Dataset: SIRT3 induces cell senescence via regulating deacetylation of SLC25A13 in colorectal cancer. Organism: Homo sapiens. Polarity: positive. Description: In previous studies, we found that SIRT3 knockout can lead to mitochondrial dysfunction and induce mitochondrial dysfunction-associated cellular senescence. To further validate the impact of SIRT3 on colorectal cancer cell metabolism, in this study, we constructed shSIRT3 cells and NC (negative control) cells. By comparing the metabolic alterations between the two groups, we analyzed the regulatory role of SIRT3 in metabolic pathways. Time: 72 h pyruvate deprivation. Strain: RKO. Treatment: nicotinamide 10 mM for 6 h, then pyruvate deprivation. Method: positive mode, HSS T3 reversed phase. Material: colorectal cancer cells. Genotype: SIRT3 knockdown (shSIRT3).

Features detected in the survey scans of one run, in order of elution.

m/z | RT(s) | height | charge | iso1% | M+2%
816.5829 | 752 | 8.0e5 | 1 | 59 | -
714.5368 | 752 | 7.8e5 | 1 | 37 | -
750.4990 | 752 | 7.6e5 | 1 | 40 | -
324.2878 | 752 | 6.6e5 | - | - | -
725.5527 | 752 | 6.2e5 | - | - | -
83.8363 | 752 | 6.0e5 | - | - | -
698.4693 | 752 | 5.3e5 | - | - | -
89.8414 | 752 | 4.9e5 | - | - | -
856.5768 | 752 | 4.4e5 | - | - | -
406.3270 | 752 | 4.1e5 | - | - | -
266.2465 | 752 | 3.7e5 | - | - | -
367.3340 | 752 | 2.8e5 | - | - | -
89.8403 | 752 | 2.7e5 | - | - | -
283.2615 | 753 | 2.9e6 | 1 | 21 | -
265.2511 | 753 | 8.9e5 | - | - | -
340.2826 | 753 | 7.4e5 | - | - | -
854.5619 | 753 | 3.1e5 | 1 | 76 | -
404.3137 | 753 | 2.9e5 | - | - | -
280.2621 | 754 | 3.6e5 | - | - | -
134.0956 | 755 | 8.1e5 | - | - | -
298.2724 | 756 | 2.8e6 | - | - | -
214.2153 | 756 | 8.0e5 | - | - | -
296.2567 | 756 | 7.0e5 | - | - | -
98.5120 | 757 | 2.6e6 | - | - | -
96.8412 | 757 | 9.7e5 | - | - | -
148.1113 | 757 | 7.4e5 | - | - | -
174.1269 | 757 | 5.1e5 | - | - | -
311.3039 | 758 | 9.4e5 | 1 | 21 | -
125.0835 | 758 | 6.8e5 | - | - | -
124.0819 | 758 | 3.6e5 | - | - | -
278.2463 | 759 | 5.3e5 | - | - | -
299.2566 | 759 | 4.0e5 | - | - | -
99.0131 | 759 | 3.3e5 | - | - | -
228.2310 | 760 | 4.6e6 | 1 | 15 | -
196.0158 | 760 | 1.8e6 | - | - | -
425.2120 | 760 | 1.3e6 | - | - | -
466.3267 | 760 | 8.5e5 | 1 | 28 | -
203.0207 | 760 | 6.7e5 | - | - | -
176.1254 | 760 | 4.8e5 | - | - | -
88.5091 | 760 | 3.9e5 | - | - | -
536.5010 | 760 | 3.3e5 | - | - | -
144.9814 | 761 | 2.9e6 | - | - | -
130.5328 | 761 | 2.8e6 | - | - | -
223.9872 | 761 | 2.8e6 | - | - | -
138.9947 | 761 | 2.7e6 | - | - | -
169.9765 | 761 | 2.1e6 | - | - | -
163.9897 | 761 | 1.9e6 | - | - | -
113.9634 | 761 | 1.6e6 | - | - | -
407.7535 | 761 | 1.6e6 | 2 | 58 | -
130.5211 | 761 | 1.5e6 | - | - | -
224.0105 | 761 | 1.4e6 | - | - | -
110.5200 | 761 | 1.2e6 | - | - | -
110.5183 | 761 | 9.7e5 | - | - | -
132.0762 | 761 | 9.3e5 | - | - | -
141.9579 | 761 | 9.3e5 | - | - | -
165.9821 | 761 | 9.0e5 | - | - | -
393.7381 | 761 | 8.6e5 | 2 | 50 | -
178.9897 | 761 | 8.2e5 | - | - | -
94.0451 | 761 | 7.7e5 | - | - | -
221.0109 | 761 | 7.5e5 | - | - | -
180.9888 | 761 | 7.4e5 | - | - | -
152.9941 | 761 | 7.0e5 | - | - | -
420.7615 | 761 | 6.6e5 | 2 | 80 | -
97.5144 | 761 | 6.4e5 | - | - | -
195.9925 | 761 | 6.3e5 | - | - | -
772.5179 | 761 | 6.0e5 | 1 | 49 | -
137.0703 | 761 | 5.6e5 | - | - | -
782.0562 | 761 | 5.3e5 | - | - | -
90.0085 | 761 | 5.2e5 | - | - | -
153.0102 | 761 | 5.1e5 | - | - | -
683.4300 | 761 | 4.6e5 | - | - | -
166.9899 | 761 | 4.6e5 | - | - | -
141.9827 | 761 | 4.6e5 | - | - | -
152.0560 | 761 | 4.5e5 | - | - | -
109.5215 | 761 | 4.5e5 | - | - | -
348.2876 | 761 | 4.4e5 | - | - | -
109.5238 | 761 | 4.3e5 | - | - | -
180.0210 | 761 | 4.2e5 | - | - | -
269.2573 | 761 | 4.0e5 | - | - | -
392.7299 | 761 | 3.9e5 | - | - | -
79.9900 | 761 | 3.6e5 | - | - | -
327.2490 | 761 | 3.5e5 | - | - | -
725.5530 | 761 | 3.4e5 | - | - | -
476.2724 | 761 | 3.4e5 | - | - | -
195.0081 | 761 | 3.0e5 | - | - | -
171.9921 | 761 | 3.0e5 | - | - | -
788.5143 | 761 | 2.8e5 | - | - | -
155.9901 | 761 | 2.8e5 | - | - | -
374.2986 | 761 | 2.6e5 | - | - | -
102.1277 | 762 | 2.6e6 | - | - | -
798.5353 | 762 | 2.4e6 | 1 | 60 | 18
90.9768 | 762 | 1.7e6 | - | - | -
770.5049 | 762 | 1.5e6 | 1 | 39 | -
795.5686 | 762 | 1.0e6 | 2 | 80 | -
824.5519 | 762 | 9.4e5 | 1 | 59 | -
783.0643 | 762 | 8.5e5 | - | - | -
595.3780 | 762 | 8.4e5 | - | - | -
796.5190 | 762 | 7.9e5 | 1 | 33 | -
108.0227 | 762 | 6.7e5 | - | - | -
768.4915 | 762 | 6.2e5 | 1 | 39 | -
771.0652 | 762 | 6.1e5 | 2 | 141 | -
770.0566 | 762 | 5.7e5 | - | - | -
147.0971 | 762 | 5.6e5 | - | - | -
758.0578 | 762 | 5.5e5 | 1 | 35 | -
294.1505 | 762 | 5.3e5 | - | - | -
850.5493 | 762 | 5.0e5 | - | - | -
421.1081 | 762 | 4.8e5 | - | - | -
755.0322 | 762 | 4.8e5 | 1 | 65 | -
768.0399 | 762 | 4.7e5 | - | - | -
785.0813 | 762 | 4.0e5 | - | - | -
757.0504 | 762 | 3.8e5 | - | - | -
742.4744 | 762 | 3.8e5 | - | - | -
746.5043 | 762 | 3.5e5 | - | - | -
406.7456 | 762 | 3.4e5 | - | - | -
301.1394 | 762 | 3.0e5 | - | - | -
744.4898 | 762 | 2.6e5 | - | - | -
83.8363 | 762 | 2.6e5 | - | - | -
123.0994 | 763 | 2.1e6 | - | - | -
551.3522 | 763 | 1.0e6 | - | - | -
502.2880 | 763 | 6.6e5 | - | - | -
769.0485 | 763 | 6.2e5 | - | - | -
443.3321 | 763 | 4.1e5 | - | - | -
744.0419 | 763 | 3.7e5 | - | - | -
739.5062 | 763 | 2.7e5 | - | - | -
463.3005 | 764 | 9.3e5 | - | - | -
507.3267 | 764 | 9.0e5 | - | - | -
419.2741 | 764 | 6.5e5 | - | - | -
546.3972 | 764 | 4.5e5 | - | - | -
324.2878 | 765 | 1.1e6 | - | - | -
502.3710 | 765 | 5.2e5 | - | - | -
214.1579 | 765 | 5.1e5 | - | - | -
458.3449 | 765 | 2.8e5 | - | - | -
339.3348 | 766 | 5.5e5 | - | - | -
403.2819 | 766 | 1.1e6 | - | - | -
240.1734 | 766 | 3.6e5 | - | - | -
329.2671 | 767 | 1.2e6 | - | - | -
124.0389 | 767 | 2.8e5 | - | - | -
124.0817 | 768 | 4.2e5 | - | - | -
254.2464 | 768 | 2.6e5 | - | - | -
303.2301 | 769 | 3.2e6 | 1 | 25 | -
228.2310 | 769 | 8.1e5 | - | - | -
326.3398 | 770 | 4.6e6 | 1 | 20 | -
200.1998 | 770 | 6.9e5 | - | - | -
379.2821 | 770 | 5.4e5 | - | - | -
164.1425 | 771 | 1.2e6 | - | - | -
772.0724 | 771 | 3.2e5 | - | - | -
317.2321 | 772 | 7.7e5 | - | - | -
284.2931 | 773 | 4.4e6 | 1 | 18 | -
123.0994 | 773 | 2.1e6 | - | - | -
294.0963 | 773 | 1.0e6 | - | - | -
124.0814 | 774 | 4.7e5 | - | - | -
700.5677 | 774 | 3.4e5 | - | - | -
199.1682 | 775 | 2.0e6 | - | - | -
379.2820 | 775 | 1.8e6 | 1 | 23 | -
111.1166 | 775 | 9.0e5 | - | - | -
311.2561 | 775 | 3.4e5 | - | - | -
473.3157 | 776 | 3.4e5 | - | - | -
354.3345 | 776 | 2.9e5 | - | - | -
357.2990 | 776 | 2.7e5 | - | - | -
439.3004 | 777 | 8.9e5 | - | - | -
257.2651 | 777 | 8.8e5 | - | - | -
84.0810 | 778 | 3.8e6 | - | - | -
101.0345 | 778 | 1.8e6 | - | - | -
401.3391 | 778 | 1.6e6 | 1 | 34 | -
263.2354 | 778 | 1.4e6 | - | - | -
279.2303 | 778 | 1.4e6 | 1 | 25 | -
125.0835 | 778 | 1.2e6 | - | - | -
101.0709 | 778 | 5.4e5 | - | - | -
88.1122 | 778 | 4.0e5 | - | - | -
138.0655 | 778 | 2.7e5 | - | - | -
370.2751 | 779 | 3.3e5 | - | - | -
825.5512 | 779 | 3.1e5 | - | - | -
482.3117 | 779 | 2.7e5 | - | - | -
105.0422 | 779 | 2.2e6 | - | - | -
376.3164 | 779 | 1.6e6 | 1 | 25 | -
501.3370 | 779 | 8.3e5 | - | - | -
319.2976 | 779 | 6.1e5 | - | - | -
496.3810 | 779 | 3.4e5 | - | - | -
776.5740 | 779 | 2.9e5 | - | - | -
399.3924 | 779 | 2.6e5 | - | - | -
340.3554 | 780 | 3.1e6 | 1 | 24 | -
312.3241 | 780 | 2.7e6 | 1 | 23 | -
162.1269 | 780 | 9.5e5 | - | - | -
374.2867 | 780 | 3.2e5 | - | - | -
242.2465 | 781 | 6.2e5 | - | - | -
469.3903 | 781 | 4.3e5 | - | - | -
737.4984 | 781 | 3.2e5 | - | - | -
496.4178 | 781 | 3.1e5 | - | - | -
688.5171 | 782 | 7.2e5 | 1 | 36 | -
151.1303 | 782 | 6.4e5 | - | - | -
693.4722 | 782 | 5.7e5 | - | - | -
665.4199 | 782 | 3.0e5 | - | - | -
105.0422 | 783 | 2.0e6 | - | - | -
644.4906 | 783 | 1.2e6 | 1 | 33 | -
649.4458 | 783 | 8.4e5 | 1 | 48 | -
355.2813 | 783 | 7.3e5 | - | - | -
600.4645 | 784 | 1.4e6 | 1 | 37 | -
605.4199 | 784 | 1.4e6 | 1 | 30 | -
621.3932 | 784 | 4.3e5 | - | - | -
228.2309 | 784 | 3.3e5 | - | - | -
556.4387 | 785 | 1.8e6 | 1 | 32 | -
561.3938 | 785 | 1.5e6 | 1 | 32 | -
367.3336 | 785 | 9.4e5 | 1 | 36 | -
577.3652 | 785 | 9.1e5 | 1 | 35 | -
110.5215 | 785 | 8.9e5 | - | - | -
89.5068 | 785 | 8.2e5 | - | - | -
305.2457 | 785 | 8.0e5 | - | - | -
124.0817 | 785 | 5.2e5 | - | - | -
124.0903 | 785 | 3.5e5 | - | - | -
328.3014 | 785 | 3.3e5 | - | - | -
297.2885 | 785 | 3.1e5 | - | - | -
512.4130 | 786 | 2.2e6 | 1 | 26 | -
468.3869 | 786 | 2.0e6 | - | - | -
517.3683 | 786 | 1.9e6 | 1 | 30 | -
352.3186 | 786 | 6.8e5 | - | - | -
533.3423 | 786 | 4.9e5 | - | - | -
298.3086 | 786 | 4.0e5 | - | - | -
540.4445 | 786 | 2.7e5 | - | - | -
473.3421 | 787 | 2.9e6 | 1 | 25 | -
429.3160 | 787 | 2.8e6 | 1 | 26 | -
385.2901 | 787 | 1.4e6 | 1 | 32 | -
424.3606 | 787 | 1.3e6 | 1 | 22 | -
383.3495 | 787 | 7.6e5 | - | - | -
380.3348 | 787 | 7.4e5 | - | - | -
452.3918 | 787 | 4.6e5 | - | - | -
489.3162 | 787 | 4.5e5 | - | - | -
383.3285 | 787 | 4.3e5 | - | - | -
363.3080 | 787 | 4.2e5 | - | - | -
359.2792 | 787 | 2.6e5 | - | - | -
130.1585 | 788 | 1.2e6 | - | - | -
137.1148 | 788 | 1.0e6 | - | - | -
341.2641 | 788 | 8.0e5 | - | - | -
387.2656 | 788 | 3.2e5 | - | - | -
408.3659 | 788 | 3.1e5 | - | - | -
297.2385 | 788 | 2.6e5 | - | - | -
83.0606 | 789 | 4.5e6 | - | - | -
308.1416 | 789 | 1.5e6 | - | - | -
101.0345 | 789 | 8.4e5 | - | - | -
84.5841 | 790 | 1.3e6 | - | - | -
135.1162 | 790 | 2.8e5 | - | - | -
675.6721 | 791 | 3.7e6 | 1 | 44 | -
339.3639 | 791 | 9.1e5 | - | - | -
268.2618 | 791 | 7.8e5 | - | - | -
226.2152 | 791 | 7.2e5 | - | - | -
287.2353 | 791 | 5.7e5 | - | - | -
83.0857 | 791 | 4.9e5 | - | - | -
84.8350 | 791 | 4.3e5 | - | - | -
184.1687 | 791 | 3.8e5 | - | - | -
97.1011 | 791 | 3.2e5 | - | - | -
83.0845 | 791 | 3.1e5 | - | - | -
140.0674 | 791 | 2.6e5 | - | - | -
104.1069 | 792 | 2.3e6 | - | - | -
303.3028 | 792 | 1.6e6 | - | - | -
81.0450 | 792 | 1.2e6 | - | - | -
112.0503 | 792 | 6.1e5 | - | - | -
856.5768 | 792 | 3.9e5 | - | - | -
796.5193 | 792 | 3.7e5 | - | - | -
91.0543 | 792 | 3.6e5 | - | - | -
742.4731 | 792 | 3.2e5 | - | - | -
95.0855 | 792 | 3.0e5 | - | - | -
799.5385 | 793 | 8.2e5 | - | - | -
546.3501 | 793 | 6.2e5 | - | - | -
726.5001 | 793 | 3.9e6 | 1 | 51 | -
740.5511 | 793 | 3.0e6 | - | - | -
518.3190 | 793 | 1.6e6 | 1 | 37 | -
338.3734 | 793 | 9.0e5 | - | - | -
379.3657 | 793 | 8.8e5 | 1 | 34 | -
724.4849 | 793 | 7.0e5 | - | - | -
828.5454 | 793 | 6.9e5 | - | - | -
657.1745 | 793 | 6.3e5 | 1 | 26 | -
312.2511 | 793 | 5.8e5 | - | - | -
374.3001 | 793 | 4.6e5 | - | - | -
698.4678 | 793 | 4.5e5 | - | - | -
75.1001 | 793 | 4.4e5 | - | - | -
83.8362 | 793 | 4.1e5 | - | - | -
777.5171 | 793 | 3.7e5 | - | - | -
412.2926 | 793 | 3.7e5 | - | - | -
87.0622 | 793 | 3.5e5 | - | - | -
283.2613 | 793 | 3.1e5 | - | - | -
305.1555 | 793 | 2.8e5 | - | - | -
102.1276 | 794 | 3.9e6 | 1 | 10 | -
284.2931 | 794 | 3.9e6 | 1 | 21 | -
142.0968 | 794 | 1.5e6 | - | - | -
421.1080 | 794 | 1.4e6 | 1 | 23 | -
338.1385 | 794 | 1.2e6 | 1 | 33 | -
255.2302 | 794 | 9.4e5 | - | - | -
685.4308 | 794 | 8.6e5 | 1 | 47 | -
240.2308 | 794 | 7.7e5 | - | - | -
338.3792 | 794 | 7.4e5 | - | - | -
212.1998 | 794 | 6.1e5 | - | - | -
237.2200 | 794 | 5.2e5 | - | - | -
465.1454 | 794 | 3.3e5 | - | - | -
338.3566 | 795 | 3.7e6 | - | - | -
338.3673 | 795 | 2.1e6 | - | - | -
319.2974 | 795 | 1.5e6 | - | - | -
331.2616 | 795 | 1.5e6 | - | - | -
338.5362 | 795 | 8.2e5 | - | - | -
816.5820 | 795 | 5.8e5 | - | - | -
296.2932 | 795 | 5.6e5 | - | - | -
198.1842 | 795 | 4.4e5 | - | - | -
850.5482 | 795 | 4.1e5 | - | - | -
304.3057 | 795 | 3.8e5 | - | - | -
103.9554 | 795 | 3.3e5 | - | - | -
94.0652 | 795 | 3.3e5 | - | - | -
105.0422 | 796 | 3.9e6 | 1 | 8 | -
481.3105 | 796 | 3.5e6 | 1 | 33 | -
123.0993 | 796 | 1.9e6 | - | - | -
242.2463 | 796 | 1.5e6 | - | - | -
96.8417 | 796 | 1.5e6 | - | - | -
254.2463 | 796 | 8.3e5 | - | - | -
261.1294 | 796 | 7.8e5 | - | - | -
663.4618 | 796 | 7.0e5 | 1 | 28 | -
795.5671 | 796 | 5.8e5 | 2 | 78 | -
338.3852 | 796 | 5.3e5 | - | - | -
147.0845 | 796 | 5.1e5 | - | - | -
449.3572 | 796 | 4.5e5 | - | - | -
782.0549 | 796 | 4.3e5 | - | - | -
90.9767 | 797 | 1.2e6 | - | - | -
619.4352 | 797 | 1.1e6 | 1 | 37 | -
771.5680 | 797 | 4.4e5 | 2 | 62 | -
758.0567 | 797 | 3.8e5 | - | - | -
769.0480 | 797 | 3.7e5 | 1 | 77 | -
751.5066 | 797 | 2.8e5 | - | - | -
788.5138 | 797 | 2.7e5 | - | - | -
531.3840 | 798 | 3.0e6 | 1 | 24 | -
123.0913 | 798 | 2.6e6 | - | - | -
575.4095 | 798 | 1.9e6 | 1 | 32 | -
331.2821 | 798 | 9.2e5 | - | - | -
707.4882 | 798 | 4.8e5 | - | - | -
149.0976 | 798 | 4.7e5 | - | - | -
313.2720 | 798 | 4.7e5 | - | - | -
783.0631 | 798 | 4.2e5 | - | - | -
370.2752 | 798 | 3.9e5 | - | - | -
151.1222 | 798 | 3.3e5 | - | - | -
487.3578 | 799 | 3.0e6 | 1 | 26 | -
138.1019 | 799 | 6.1e5 | - | - | -
503.3317 | 799 | 3.9e5 | - | - | -
124.0912 | 799 | 3.9e5 | - | - | -
311.2541 | 799 | 3.2e5 | - | - | -
422.3819 | 799 | 3.1e5 | - | - | -
466.4077 | 799 | 2.7e5 | - | - | -
443.3317 | 800 | 3.2e6 | 1 | 31 | -
355.2796 | 800 | 1.4e6 | - | - | -
270.2776 | 800 | 8.9e5 | - | - | -
537.3072 | 800 | 7.3e5 | - | - | -
360.2545 | 800 | 4.8e5 | - | - | -
746.5043 | 800 | 2.8e5 | - | - | -
515.3257 | 800 | 2.7e5 | - | - | -
217.1036 | 800 | 2.6e5 | - | - | -
728.5167 | 801 | 2.8e6 | - | - | -
399.3058 | 801 | 2.3e6 | 1 | 33 | -
281.2459 | 801 | 2.1e6 | - | - | -
263.2354 | 801 | 1.1e6 | - | - | -
770.5042 | 801 | 9.9e5 | 1 | 45 | -
298.3087 | 801 | 8.8e5 | - | - | -
824.5519 | 801 | 7.6e5 | 1 | 47 | -
724.4855 | 801 | 5.8e5 | 1 | 46 | -
178.1218 | 801 | 4.3e5 | - | - | -
750.4998 | 801 | 4.0e5 | - | - | -
742.4737 | 801 | 3.7e5 | - | - | -
89.8414 | 801 | 3.6e5 | - | - | -
738.5356 | 801 | 3.2e5 | - | - | -
753.5190 | 802 | 2.5e6 | - | - | -
104.1069 | 802 | 1.9e6 | - | - | -
766.5677 | 802 | 1.5e6 | 1 | 50 | -
798.5345 | 802 | 1.4e6 | 1 | 55 | 17
614.4802 | 802 | 1.3e6 | 1 | 30 | -
778.5315 | 802 | 1.1e6 | 1 | 50 | -
830.5618 | 802 | 1.1e6 | 1 | 43 | -
741.5549 | 802 | 1.1e6 | - | - | -
338.2671 | 802 | 1.0e6 | - | - | -
834.5948 | 802 | 9.6e5 | - | - | -
802.5298 | 802 | 9.1e5 | 1 | 56 | -
86.9508 | 802 | 8.1e5 | - | - | -
805.5507 | 802 | 7.5e5 | - | - | -
658.5060 | 802 | 7.4e5 | 1 | 38 | -
352.2465 | 802 | 6.6e5 | - | - | -
546.3505 | 802 | 6.1e5 | - | - | -
776.5161 | 802 | 6.1e5 | - | - | -
816.5818 | 802 | 5.8e5 | 1 | 56 | -
770.5616 | 802 | 5.5e5 | - | - | -
700.4849 | 802 | 5.5e5 | 1 | 50 | -
86.9493 | 802 | 4.7e5 | - | - | -
751.5412 | 802 | 4.4e5 | - | - | -
796.5185 | 802 | 4.2e5 | - | - | -
714.5364 | 802 | 4.0e5 | - | - | -
547.3565 | 802 | 3.9e5 | - | - | -
829.5496 | 802 | 3.7e5 | - | - | -
768.4886 | 802 | 3.1e5 | - | - | -
725.5531 | 802 | 2.8e5 | - | - | -
814.5662 | 802 | 2.8e5 | - | - | -
788.5482 | 802 | 2.8e5 | - | - | -
570.4543 | 803 | 2.2e6 | 1 | 33 | -
352.3187 | 803 | 5.3e5 | - | - | -
790.5670 | 803 | 5.3e5 | 1 | 63 | -
475.2947 | 803 | 5.0e5 | - | - | -
90.0915 | 803 | 4.0e5 | - | - | -
176.1254 | 803 | 4.0e5 | - | - | -
492.4752 | 803 | 3.0e5 | - | - | -
717.5570 | 803 | 2.9e5 | - | - | -
